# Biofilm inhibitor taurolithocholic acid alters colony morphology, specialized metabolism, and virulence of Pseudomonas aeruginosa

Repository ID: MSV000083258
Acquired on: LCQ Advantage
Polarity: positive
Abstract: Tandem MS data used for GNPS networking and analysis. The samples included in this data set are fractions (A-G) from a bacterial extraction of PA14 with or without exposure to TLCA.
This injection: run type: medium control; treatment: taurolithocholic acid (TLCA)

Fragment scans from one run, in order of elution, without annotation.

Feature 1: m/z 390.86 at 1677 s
mz <- c(112.63, 148.88, 162.90, 166.67, 180.67, 260.37, 278.66)
RelativeIntensity <- c(4, 100, 6, 46, 4, 18, 60)

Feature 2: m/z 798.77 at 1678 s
mz <- c(334.80, 522.81, 603.70, 616.93, 638.96, 683.30, 685.35, 760.27, 762.85, 769.76, 773.45, 775.06, 780.75, 788.24)
RelativeIntensity <- c(27, 63, 97, 51, 39, 100, 100, 84, 27, 38, 27, 71, 51, 27)

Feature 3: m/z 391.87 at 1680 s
mz <- c(112.41, 148.88, 166.66, 259.59, 260.39, 278.65)
RelativeIntensity <- c(3, 100, 43, 4, 24, 82)

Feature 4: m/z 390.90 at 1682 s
mz <- c(148.89, 163.02, 166.64, 180.60, 259.78, 260.45, 278.61)
RelativeIntensity <- c(100, 4, 57, 4, 7, 18, 82)

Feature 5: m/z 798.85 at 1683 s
mz <- c(436.94, 483.48, 524.35, 602.28, 619.58, 644.64, 652.14, 730.78, 747.88, 749.08, 763.48, 773.71, 775.67, 799.14)
RelativeIntensity <- c(25, 23, 16, 22, 33, 25, 23, 23, 15, 14, 12, 13, 85, 100)

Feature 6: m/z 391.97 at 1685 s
mz <- c(112.52, 148.90, 149.85, 162.86, 166.66, 180.62, 259.45, 260.39, 278.60, 279.68)
RelativeIntensity <- c(5, 87, 5, 6, 52, 5, 5, 30, 100, 6)

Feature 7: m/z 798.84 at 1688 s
mz <- c(348.16, 507.44, 522.83, 533.66, 553.96, 604.99, 685.61, 701.36, 706.10, 770.99, 774.99, 775.73, 781.25, 798.46)
RelativeIntensity <- c(22, 15, 14, 12, 13, 15, 19, 28, 21, 36, 29, 12, 16, 100)

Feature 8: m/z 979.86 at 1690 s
mz <- c(298.41, 312.72, 354.68, 358.33, 428.62, 502.58, 522.19, 536.10, 552.74, 631.42, 632.13, 796.52, 962.06, 979.46)
RelativeIntensity <- c(12, 15, 17, 14, 40, 30, 9, 10, 9, 9, 9, 9, 18, 100)

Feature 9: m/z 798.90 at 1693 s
mz <- c(504.40, 528.30, 536.24, 543.17, 670.20, 685.81, 728.43, 762.35, 775.49, 776.40, 784.31, 789.38, 794.35, 799.23)
RelativeIntensity <- c(14, 47, 32, 14, 29, 22, 18, 15, 100, 28, 20, 37, 48, 51)

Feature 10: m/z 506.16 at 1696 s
mz <- c(487.42, 488.09, 506.30)
RelativeIntensity <- c(5, 100, 13)

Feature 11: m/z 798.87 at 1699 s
mz <- c(482.09, 535.78, 551.66, 570.82, 655.83, 674.35, 686.02, 725.03, 754.16, 761.90, 768.59, 774.74, 780.92, 799.07)
RelativeIntensity <- c(55, 31, 34, 37, 56, 38, 81, 26, 100, 90, 57, 40, 34, 27)

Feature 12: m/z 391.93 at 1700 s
mz <- c(112.64, 148.89, 149.99, 166.67, 259.86, 260.47, 278.65)
RelativeIntensity <- c(3, 94, 5, 55, 6, 22, 100)

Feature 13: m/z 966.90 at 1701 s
mz <- c(466.10, 631.26, 632.37, 634.44, 636.51, 649.46, 911.64, 912.62, 930.06, 930.84, 947.35, 948.40, 949.29, 951.70)
RelativeIntensity <- c(41, 72, 100, 36, 43, 51, 35, 36, 38, 54, 39, 78, 70, 38)

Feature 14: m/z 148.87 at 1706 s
mz <- c(116.50, 119.52, 121.12, 128.85, 129.67, 134.53, 148.80)
RelativeIntensity <- c(100, 4, 9, 4, 5, 44, 94)

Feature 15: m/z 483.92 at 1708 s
mz <- c(211.02, 256.02, 351.52, 370.00, 410.28, 413.56, 416.54, 422.40, 464.90, 465.94, 467.23, 474.60, 476.62, 484.07)
RelativeIntensity <- c(26, 42, 52, 31, 37, 64, 45, 32, 24, 79, 44, 52, 32, 100)

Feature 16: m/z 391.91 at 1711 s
mz <- c(112.72, 148.89, 166.68, 259.80, 260.49, 278.02, 278.69, 279.56, 358.89)
RelativeIntensity <- c(6, 100, 48, 9, 22, 7, 81, 5, 5)

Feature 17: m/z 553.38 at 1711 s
mz <- c(296.87, 352.67, 356.66, 418.84, 424.67, 440.38, 479.37, 506.86, 518.23, 523.88, 534.16, 535.21, 542.63, 553.15)
RelativeIntensity <- c(26, 27, 26, 65, 32, 68, 31, 61, 31, 32, 37, 40, 31, 100)

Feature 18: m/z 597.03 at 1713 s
mz <- c(186.25, 298.04, 305.36, 354.47, 401.95, 409.99, 466.73, 484.83, 541.01, 552.67, 558.60, 578.84, 594.40, 596.98)
RelativeIntensity <- c(23, 26, 15, 30, 25, 43, 19, 17, 76, 11, 11, 100, 12, 23)

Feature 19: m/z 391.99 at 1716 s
mz <- c(112.65, 148.87, 149.90, 166.09, 166.71, 259.92, 260.54, 278.66, 279.63)
RelativeIntensity <- c(7, 100, 4, 5, 49, 14, 24, 91, 4)

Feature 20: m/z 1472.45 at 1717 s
mz <- c(838.58, 1174.24, 1187.18, 1215.89, 1300.79, 1306.45, 1329.60, 1356.62, 1409.38, 1438.98, 1455.03, 1461.32, 1470.21, 1472.71)
RelativeIntensity <- c(7, 4, 7, 5, 8, 4, 3, 3, 3, 8, 12, 7, 6, 100)

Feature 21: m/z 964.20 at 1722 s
mz <- c(474.72, 613.19, 616.69, 629.79, 631.13, 635.25, 721.18, 801.47, 819.36, 928.70, 945.38, 947.14, 962.52, 964.49)
RelativeIntensity <- c(19, 17, 17, 45, 56, 31, 15, 18, 25, 33, 14, 26, 24, 100)

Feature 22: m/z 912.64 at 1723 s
mz <- c(504.37, 522.07, 523.11, 537.90, 538.99, 539.62, 540.31, 553.54, 717.18, 782.24, 783.20, 800.15, 801.15, 912.27)
RelativeIntensity <- c(3, 39, 8, 2, 5, 4, 4, 2, 7, 5, 4, 25, 9, 100)

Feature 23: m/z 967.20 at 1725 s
mz <- c(313.42, 341.16, 428.61, 466.05, 631.30, 632.17, 901.74, 912.33, 930.27, 931.37, 948.27, 949.37, 965.31, 967.48)
RelativeIntensity <- c(5, 5, 6, 100, 7, 12, 5, 7, 7, 6, 15, 6, 40, 12)

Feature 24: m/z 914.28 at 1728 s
mz <- c(522.29, 523.18, 524.11, 537.90, 540.40, 541.36, 553.81, 717.50, 718.38, 783.01, 801.13, 802.21, 912.22, 914.32)
RelativeIntensity <- c(38, 32, 16, 7, 7, 10, 5, 25, 53, 7, 32, 33, 10, 100)

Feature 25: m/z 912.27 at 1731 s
mz <- c(431.72, 504.18, 521.35, 522.09, 535.68, 537.92, 538.93, 539.65, 553.60, 717.18, 782.15, 800.14, 912.21)
RelativeIntensity <- c(2, 6, 10, 54, 2, 3, 10, 11, 4, 7, 10, 41, 100)

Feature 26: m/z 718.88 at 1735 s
mz <- c(417.18, 504.61, 522.28, 523.49, 527.84, 529.57, 531.50, 537.35, 539.58, 540.71, 561.50, 619.09, 654.64, 719.27)
RelativeIntensity <- c(16, 10, 100, 81, 11, 7, 14, 14, 13, 13, 8, 6, 12, 50)

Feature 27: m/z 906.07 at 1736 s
mz <- c(298.35, 325.00, 340.79, 354.72, 358.37, 428.73, 521.96, 522.94, 631.20, 649.27, 887.20, 896.09, 897.52, 904.49)
RelativeIntensity <- c(27, 18, 17, 52, 58, 100, 14, 16, 13, 19, 21, 33, 22, 14)

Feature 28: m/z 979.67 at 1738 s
mz <- c(280.92, 350.95, 358.22, 369.69, 428.79, 614.12, 631.34, 632.18, 649.50, 704.50, 834.42, 924.23, 962.14, 979.38)
RelativeIntensity <- c(30, 24, 21, 22, 88, 32, 39, 32, 20, 29, 37, 20, 35, 100)

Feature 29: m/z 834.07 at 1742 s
mz <- c(298.47, 299.56, 343.32, 354.83, 355.95, 356.80, 358.78, 503.81, 518.91, 776.58, 791.88, 815.19, 816.37, 834.03)
RelativeIntensity <- c(50, 21, 18, 100, 53, 15, 22, 33, 18, 14, 15, 20, 41, 24)

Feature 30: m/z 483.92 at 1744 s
mz <- c(205.05, 254.79, 278.72, 280.23, 319.56, 388.37, 401.62, 418.13, 437.92, 445.84, 452.33, 466.04, 467.04, 484.01)
RelativeIntensity <- c(5, 12, 6, 13, 4, 5, 6, 4, 8, 12, 17, 100, 6, 91)

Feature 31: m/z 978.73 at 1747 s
mz <- c(277.15, 340.91, 350.80, 535.28, 538.74, 613.15, 627.29, 631.19, 645.00, 649.06, 907.52, 925.51, 961.21, 978.54)
RelativeIntensity <- c(9, 8, 19, 12, 14, 21, 22, 19, 17, 16, 11, 19, 18, 100)

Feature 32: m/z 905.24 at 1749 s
mz <- c(521.92, 539.33, 649.14, 709.42, 742.60, 775.91, 799.87, 858.53, 869.12, 886.82, 896.22, 897.38, 903.47, 905.63)
RelativeIntensity <- c(44, 20, 10, 38, 12, 12, 21, 9, 14, 9, 100, 72, 8, 26)

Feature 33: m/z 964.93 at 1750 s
mz <- c(378.54, 599.21, 617.03, 621.21, 631.25, 635.13, 645.25, 649.19, 819.35, 893.40, 911.39, 929.21, 945.60, 947.33)
RelativeIntensity <- c(18, 22, 41, 23, 100, 91, 24, 77, 30, 28, 71, 73, 22, 59)

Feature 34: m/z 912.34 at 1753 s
mz <- c(504.35, 521.25, 522.04, 522.91, 535.38, 538.32, 539.36, 669.95, 717.20, 782.13, 800.13, 912.27)
RelativeIntensity <- c(3, 3, 53, 2, 2, 5, 15, 2, 3, 7, 39, 100)

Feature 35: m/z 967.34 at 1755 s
mz <- c(466.02, 483.87, 801.05, 948.34, 949.68, 965.44, 967.52)
RelativeIntensity <- c(100, 7, 3, 14, 4, 15, 6)

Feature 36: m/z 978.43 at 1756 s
mz <- c(294.81, 366.70, 553.10, 617.26, 627.45, 631.24, 645.28, 649.15, 663.41, 797.49, 815.24, 907.35, 942.95, 978.51)
RelativeIntensity <- c(25, 15, 12, 14, 30, 25, 37, 24, 21, 15, 11, 16, 15, 100)

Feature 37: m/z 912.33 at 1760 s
mz <- c(504.17, 521.25, 522.10, 534.98, 537.89, 539.36, 553.38, 717.15, 782.09, 783.40, 800.11, 912.23)
RelativeIntensity <- c(3, 5, 49, 2, 2, 21, 2, 7, 11, 2, 39, 100)

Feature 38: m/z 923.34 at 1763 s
mz <- c(520.99, 575.22, 589.25, 593.25, 607.19, 613.23, 631.22, 649.16, 757.40, 777.24, 869.40, 887.27, 905.27, 923.46)
RelativeIntensity <- c(12, 24, 62, 57, 33, 14, 100, 38, 17, 26, 68, 89, 91, 10)

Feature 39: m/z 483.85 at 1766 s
mz <- c(188.84, 199.84, 234.50, 348.96, 361.54, 370.70, 371.60, 438.18, 458.63, 466.12, 467.94, 474.01, 481.98, 484.18)
RelativeIntensity <- c(21, 20, 26, 13, 11, 24, 12, 68, 16, 46, 40, 15, 32, 100)

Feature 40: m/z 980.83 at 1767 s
mz <- c(354.81, 358.51, 428.74, 429.88, 432.08, 503.03, 503.73, 510.26, 538.00, 651.19, 915.61, 963.21, 978.84, 980.51)
RelativeIntensity <- c(12, 14, 11, 11, 9, 12, 8, 7, 9, 8, 14, 14, 10, 100)

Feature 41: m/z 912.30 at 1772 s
mz <- c(504.23, 522.05, 536.97, 538.50, 539.43, 553.40, 717.12, 782.24, 784.27, 800.16, 801.36, 912.29)
RelativeIntensity <- c(3, 63, 2, 5, 17, 3, 11, 9, 2, 61, 2, 100)

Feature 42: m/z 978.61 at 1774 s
mz <- c(294.84, 350.90, 369.11, 515.26, 613.10, 627.07, 631.25, 645.20, 649.22, 815.39, 925.53, 943.50, 969.89, 978.53)
RelativeIntensity <- c(15, 25, 15, 19, 28, 45, 67, 21, 47, 38, 26, 19, 19, 100)

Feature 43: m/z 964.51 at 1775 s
mz <- c(354.77, 608.87, 613.12, 631.25, 649.22, 803.17, 874.77, 893.52, 911.55, 929.27, 942.45, 945.47, 947.30, 964.61)
RelativeIntensity <- c(10, 12, 16, 21, 16, 9, 11, 16, 16, 21, 9, 19, 11, 100)

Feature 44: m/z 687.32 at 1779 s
mz <- c(341.59, 358.74, 359.45, 361.23, 430.86, 431.84, 477.30, 523.10, 524.24, 574.42, 575.11, 669.05, 670.12, 687.19)
RelativeIntensity <- c(20, 23, 53, 23, 42, 16, 16, 25, 39, 17, 18, 41, 24, 100)

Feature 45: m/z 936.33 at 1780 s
mz <- c(350.84, 488.98, 528.03, 534.92, 542.81, 589.21, 607.16, 627.14, 645.20, 771.38, 824.00, 865.24, 919.20, 936.51)
RelativeIntensity <- c(23, 21, 26, 28, 21, 84, 100, 51, 57, 27, 29, 26, 29, 60)

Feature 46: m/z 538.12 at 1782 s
mz <- c(298.49, 358.02, 362.17, 409.95, 417.32, 418.39, 461.75, 466.83, 505.25, 519.26, 520.13, 520.75, 536.56, 538.17)
RelativeIntensity <- c(14, 14, 38, 52, 21, 86, 13, 13, 13, 38, 100, 46, 29, 29)

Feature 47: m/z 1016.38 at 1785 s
mz <- c(504.28, 521.06, 521.85, 535.92, 538.79, 956.59, 980.44, 990.29, 997.16, 998.40, 1007.76, 1016.48)
RelativeIntensity <- c(23, 7, 7, 5, 5, 2, 4, 14, 2, 14, 11, 100)

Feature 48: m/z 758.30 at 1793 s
mz <- c(266.58, 280.90, 297.54, 298.43, 312.40, 324.62, 344.45, 352.81, 354.81, 358.33, 428.74, 502.13, 502.77, 758.24)
RelativeIntensity <- c(10, 28, 19, 100, 11, 8, 13, 12, 7, 39, 28, 11, 74, 11)

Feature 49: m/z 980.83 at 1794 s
mz <- c(298.29, 354.69, 358.57, 404.90, 414.47, 428.82, 667.96, 793.15, 797.51, 817.35, 826.71, 943.81, 973.12, 980.81)
RelativeIntensity <- c(24, 18, 16, 21, 23, 25, 21, 13, 25, 15, 13, 12, 18, 100)

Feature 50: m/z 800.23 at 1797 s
mz <- c(497.68, 521.70, 522.84, 539.72, 556.81, 595.62, 685.28, 686.28, 688.08, 763.98, 781.98, 782.69, 784.91, 800.38)
RelativeIntensity <- c(16, 20, 11, 40, 16, 33, 26, 43, 17, 28, 66, 14, 14, 100)

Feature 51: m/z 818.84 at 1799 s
mz <- c(479.06, 491.75, 643.22, 654.61, 697.24, 698.03, 716.16, 719.58, 786.36, 800.27, 801.40, 812.99, 817.17, 818.80)
RelativeIntensity <- c(22, 13, 16, 25, 28, 14, 14, 17, 22, 26, 12, 69, 19, 100)

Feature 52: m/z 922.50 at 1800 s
mz <- c(497.18, 539.23, 589.14, 593.19, 607.23, 631.22, 649.29, 726.07, 777.26, 869.32, 887.32, 902.98, 905.10, 922.45)
RelativeIntensity <- c(25, 24, 32, 96, 21, 90, 32, 47, 38, 61, 59, 22, 100, 71)
